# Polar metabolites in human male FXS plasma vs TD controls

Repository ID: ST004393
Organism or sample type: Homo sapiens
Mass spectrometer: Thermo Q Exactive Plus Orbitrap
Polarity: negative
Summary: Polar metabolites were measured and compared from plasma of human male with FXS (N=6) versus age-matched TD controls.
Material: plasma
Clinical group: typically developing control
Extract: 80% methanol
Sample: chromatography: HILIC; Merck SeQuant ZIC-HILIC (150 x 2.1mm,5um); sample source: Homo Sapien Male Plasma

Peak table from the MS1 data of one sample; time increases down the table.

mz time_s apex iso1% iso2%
367.286 122 8.6e4 - -
403.286 122 8.1e4 - -
429.301 123 7.4e5 29 -
226.157 123 4.4e5 33 -
185.118 123 4.1e5 - -
763.562 123 3.8e5 - -
211.134 123 2.1e5 - -
163.076 123 2.0e5 - -
227.120 123 1.5e5 - -
253.145 124 2.1e5 - -
319.140 124 1.4e5 - -
588.440 124 1.4e5 - -
642.487 124 1.3e5 - -
379.286 124 7.3e4 - -
625.469 124 6.6e4 - -
157.086 125 3.4e5 - -
201.022 125 2.9e5 - -
341.270 125 1.3e5 - -
524.279 125 3.8e5 29 -
614.456 125 2.3e5 - -
599.321 125 1.4e5 - -
597.305 125 1.0e5 - -
502.297 125 8.5e4 - -
493.317 125 8.5e4 - -
623.453 125 7.7e4 - -
513.272 125 6.8e4 - -
507.224 126 2.9e5 31 -
229.017 126 2.0e5 - -
595.290 126 2.0e5 35 -
213.149 126 1.9e5 - -
351.254 126 1.8e5 - -
191.107 126 1.7e5 - -
183.102 126 1.6e5 - -
166.017 126 1.0e5 - -
449.255 126 7.1e5 26 -
385.169 126 6.6e5 19 -
619.289 126 3.4e5 36 -
497.276 126 2.6e5 - -
522.357 126 2.3e5 - -
244.041 126 2.0e5 - -
432.311 126 1.0e5 - -
503.323 126 1.0e5 - -
526.295 126 9.1e4 - -
227.002 126 9.0e4 - -
464.315 126 8.5e4 - -
305.034 126 6.6e4 - -
131.035 128 8.0e5 - -
478.295 128 7.4e5 30 -
480.310 128 6.1e5 29 -
167.107 128 5.9e5 - -
165.040 128 5.6e5 - -
606.343 128 3.7e5 - -
199.006 128 2.9e5 - -
463.284 128 2.7e5 - -
121.101 128 2.6e5 - -
339.254 128 1.9e5 - -
149.096 128 1.4e5 - -
223.007 128 1.4e5 - -
337.239 128 1.1e5 - -
259.028 128 1.0e5 - -
270.208 128 9.3e4 - -
227.165 128 7.5e4 - -
222.113 128 1.7e5 - -
520.342 128 1.6e5 - -
353.270 128 1.3e5 - -
325.239 128 9.8e4 - -
436.283 128 9.2e4 - -
329.234 128 8.2e4 - -
542.326 128 8.0e4 - -
462.274 128 7.9e4 - -
496.282 128 7.6e4 - -
202.090 129 2.0e5 - -
155.070 129 1.2e5 - -
192.087 129 1.1e5 - -
387.185 129 4.3e5 20 -
570.342 129 2.8e5 32 -
449.131 129 1.6e5 - -
568.363 129 1.3e5 - -
607.346 129 1.1e5 - -
628.326 129 9.9e4 - -
474.263 129 7.9e4 - -
503.301 129 7.0e4 - -
452.279 130 4.3e5 24 -
457.236 130 2.7e5 31 -
156.115 130 1.4e5 - -
152.001 130 1.2e5 - -
459.252 131 6.7e5 - -
518.326 131 5.2e5 30 -
461.268 131 2.4e5 - -
550.316 131 1.8e5 - -
564.331 131 1.6e5 44 -
152.995 132 3.8e5 - -
78.958 132 3.6e5 - -
460.258 132 3.4e5 - -
242.997 132 1.8e5 - -
108.052 132 1.4e5 - -
273.135 132 1.2e5 - -
419.257 132 1.0e5 - -
245.012 132 1.0e5 - -
464.278 132 4.9e5 26 -
